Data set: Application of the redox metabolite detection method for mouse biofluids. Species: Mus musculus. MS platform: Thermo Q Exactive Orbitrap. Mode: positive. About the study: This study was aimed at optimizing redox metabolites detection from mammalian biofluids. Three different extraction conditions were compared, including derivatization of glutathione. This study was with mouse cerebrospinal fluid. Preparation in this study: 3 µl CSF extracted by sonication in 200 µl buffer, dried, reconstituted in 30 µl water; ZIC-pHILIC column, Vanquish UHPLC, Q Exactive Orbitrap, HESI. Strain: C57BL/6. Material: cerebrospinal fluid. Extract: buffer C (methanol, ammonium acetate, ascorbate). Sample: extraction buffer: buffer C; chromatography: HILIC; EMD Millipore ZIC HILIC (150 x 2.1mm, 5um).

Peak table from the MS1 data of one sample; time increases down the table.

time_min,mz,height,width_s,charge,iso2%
17.17,378.900,5.3e4,202,-,-
17.19,125.038,2.1e4,17,-,-
17.19,240.096,1.7e4,11,-,-
17.22,98.984,3.5e4,14,-,-
17.22,376.899,2.5e4,50,-,-
17.22,156.150,2.1e4,77,-,-
17.22,84.044,2.0e4,42,-,-
17.22,119.082,1.9e4,38,-,-
17.22,145.122,1.9e4,47,-,-
17.24,183.149,2.2e4,86,-,-
17.24,221.074,2.0e4,18,-,-
17.27,196.133,2.4e4,247,-,-
17.27,335.907,2.3e4,59,-,-
17.27,170.925,2.1e4,207,-,-
17.27,198.112,2.1e4,14,-,-
17.29,139.018,9.8e4,12,-,-
17.32,122.060,3.5e4,100,-,-
17.32,280.162,2.9e4,89,-,-
17.32,127.050,1.8e4,134,-,-
17.32,199.133,1.7e4,45,-,-
17.32,172.141,1.7e4,17,-,-
17.34,142.086,2.4e4,327,-,-
17.34,74.097,2.3e4,26,-,-
17.34,620.435,2.2e4,30,-,-
17.34,225.196,1.9e4,142,-,-
17.34,150.091,1.8e4,15,-,-
17.34,157.170,1.8e4,21,-,-
17.37,375.925,2.5e4,180,-,-
17.37,156.102,2.3e4,104,-,-
17.37,370.981,2.1e4,113,-,-
17.37,252.159,2.0e4,32,-,-
17.37,195.138,2.0e4,116,-,-
17.37,223.980,2.0e4,110,-,-
17.37,275.978,1.9e4,104,-,-
17.39,359.921,2.1e4,30,-,-
17.39,137.060,2.0e4,57,-,-
17.39,298.959,1.8e4,26,-,-
17.39,284.221,1.7e4,15,-,-
17.42,139.018,8.6e4,9,-,-
17.42,180.159,3.2e4,30,-,-
17.42,137.025,2.1e4,47,-,-
17.42,191.128,2.0e4,38,-,-
17.42,125.060,1.8e4,78,-,-
17.42,373.945,1.8e4,87,-,-
17.42,260.912,1.7e4,26,-,-
17.49,116.016,1.9e4,80,-,-
17.49,116.071,1.7e4,51,-,-
17.52,269.004,2.8e4,59,-,-
17.52,352.971,2.2e4,192,-,-
17.52,91.054,2.1e4,14,-,-
17.52,125.037,1.9e4,11,-,-
17.54,98.984,3.5e4,24,-,-
17.54,251.070,2.4e4,264,-,-
17.57,154.050,2.1e4,78,-,-
17.57,247.226,1.7e4,39,-,-
17.59,346.981,4.8e4,154,-,-
17.59,190.050,1.9e4,118,-,-
17.59,227.200,1.8e4,15,-,-
17.62,186.149,2.7e4,38,-,-
17.62,337.940,2.2e4,136,-,-
17.62,230.175,1.7e4,35,-,-
17.64,278.268,1.8e4,41,-,-
17.64,532.383,1.7e4,15,-,-
17.67,155.990,3.1e4,103,-,-
17.67,305.251,1.8e4,50,-,-
17.69,280.983,6.1e4,196,-,-
17.69,250.994,3.9e4,72,-,-
17.69,179.990,3.1e4,155,-,-
17.69,171.959,2.0e4,32,-,-
17.69,338.907,1.8e4,14,-,-
17.69,199.997,1.7e4,14,-,-
17.72,181.939,3.8e4,39,-,-
17.72,222.965,2.4e4,26,-,-
17.72,125.038,2.3e4,14,-,-
17.72,335.944,2.2e4,134,-,-
17.72,262.165,1.7e4,14,-,-
17.72,185.184,1.7e4,75,-,-
17.74,176.103,7.5e4,30,-,-
17.74,163.071,4.5e4,30,-,-
17.74,144.043,1.8e4,101,-,-
17.74,359.922,1.8e4,21,-,-
17.77,274.994,1.0e5,204,-,-
17.77,139.018,9.6e4,14,-,-
17.77,259.916,2.2e4,18,-,-
17.79,311.944,5.7e4,208,-,-
17.79,352.921,4.9e4,143,-,-
17.79,173.117,2.3e4,97,-,-
17.79,326.146,2.1e4,92,-,-
17.79,217.180,2.0e4,39,-,-
17.79,760.218,1.7e4,56,-,-
17.82,170.117,2.0e4,48,-,-
17.82,314.146,2.0e4,24,-,-
17.82,125.037,1.9e4,15,-,-
17.84,98.984,3.4e4,15,-,-
17.84,146.081,1.8e4,9,-,-
17.84,279.179,1.8e4,9,-,-
17.87,178.956,2.0e4,14,-,-
17.87,219.971,1.9e4,103,-,-
17.87,167.143,1.7e4,57,-,-
17.89,352.937,2.1e4,32,-,-
17.89,412.850,2.0e4,80,-,-
17.89,251.046,2.0e4,121,-,-
17.92,277.957,2.4e4,106,-,-
17.94,453.874,2.1e4,30,-,-
17.94,141.066,2.1e4,103,-,-
17.94,155.081,1.8e4,136,-,-
17.94,211.200,1.8e4,45,-,-
17.99,300.923,4.2e4,145,-,-
17.99,375.902,4.1e4,42,-,-
17.99,340.267,2.7e4,20,-,-
17.99,178.123,2.4e4,241,-,-
17.99,413.883,2.3e4,116,-,-
17.99,260.997,1.9e4,48,-,-
17.99,153.066,1.8e4,77,-,-
17.99,316.188,1.7e4,11,-,-
18.02,257.967,8.5e4,208,-,-
18.02,124.076,2.0e4,38,-,-
18.02,166.107,1.9e4,74,-,-
18.02,140.118,1.7e4,81,-,-
18.05,233.967,1.1e5,167,-,-
18.05,217.107,3.0e4,86,-,-
18.05,453.902,2.4e4,95,-,-
18.05,278.268,1.8e4,24,-,-
18.07,256.983,6.0e4,170,-,-
18.07,117.102,1.8e4,21,-,-
18.10,98.984,3.7e4,15,-,-
18.10,217.180,1.7e4,17,-,-
18.12,139.018,9.0e4,9,-,-
18.12,126.091,2.3e4,30,-,-
18.15,215.973,2.4e4,119,-,-
18.15,182.024,2.3e4,62,-,-
18.15,84.044,2.3e4,101,-,-
18.15,83.060,2.1e4,78,-,-
18.15,166.144,1.9e4,17,-,-
18.15,177.112,1.9e4,140,-,-
18.15,164.107,1.9e4,97,-,-
18.15,125.038,1.8e4,17,-,-
18.15,150.128,1.8e4,33,-,-
18.15,275.941,1.7e4,14,-,-
18.17,251.978,4.3e4,69,-,-
18.17,213.185,2.3e4,42,-,-
18.17,143.070,1.8e4,60,-,-
18.17,250.051,1.7e4,9,-,-
18.22,137.096,2.2e4,213,-,-
18.25,175.131,1.7e4,14,-,-
18.27,351.937,1.1e5,205,-,-
18.27,139.018,8.1e4,6,-,-
18.27,418.892,3.2e4,128,-,-
18.27,198.112,2.6e4,63,-,-
18.27,145.019,2.4e4,53,-,-
18.27,116.107,2.4e4,75,-,-
18.27,453.874,2.2e4,38,-,-
18.27,256.933,2.0e4,155,-,-
18.30,158.165,3.1e4,181,-,-
18.30,240.142,2.1e4,112,-,-
18.30,125.037,2.0e4,48,-,-
18.30,137.025,1.9e4,59,-,-
18.32,178.956,2.2e4,51,-,-
18.35,338.894,3.0e4,42,-,-
18.35,145.170,2.5e4,39,-,-
18.37,119.040,6.6e4,115,-,-
18.37,334.873,3.2e4,47,-,-
18.37,180.003,2.5e4,104,-,-
18.37,250.050,2.1e4,11,-,-
18.37,202.068,2.0e4,36,-,-
18.37,298.959,1.8e4,41,-,-
18.37,166.046,1.7e4,89,-,-
18.37,200.201,1.7e4,36,-,-
18.37,165.127,1.7e4,20,-,-
18.40,185.165,3.0e4,136,-,-
18.40,476.198,2.2e4,110,-,-
18.42,297.960,1.2e5,210,-,-
18.42,392.287,1.7e4,20,-,-
18.42,229.143,1.7e4,23,-,-
18.45,124.097,2.0e4,14,-,-
18.47,247.226,2.0e4,30,-,-
18.47,87.044,1.8e4,124,-,-
18.50,174.001,8.8e4,140,-,-
18.50,516.425,2.0e4,17,-,-
18.52,159.065,2.5e4,20,-,-
18.52,335.906,2.5e4,89,-,-
18.52,152.071,2.1e4,50,-,-
18.52,181.159,2.0e4,51,-,-
18.52,535.265,1.7e4,15,-,-
18.52,143.070,1.7e4,15,-,-
18.55,219.983,8.2e4,139,-,-
18.55,400.882,3.2e4,133,-,-
18.55,269.004,2.0e4,33,-,-
18.55,137.071,1.9e4,44,-,-
18.55,154.050,1.7e4,18,-,-
18.55,129.127,1.7e4,29,-,-
18.57,98.984,3.3e4,15,-,-
18.57,298.922,2.7e4,48,-,-
18.57,150.027,2.5e4,97,-,-
18.57,191.128,1.9e4,89,-,-
18.57,116.002,1.9e4,198,-,-
18.60,175.131,2.5e4,11,-,-
18.60,293.174,2.0e4,33,-,-
18.60,180.087,1.9e4,9,-,-
18.60,407.268,1.8e4,14,-,-
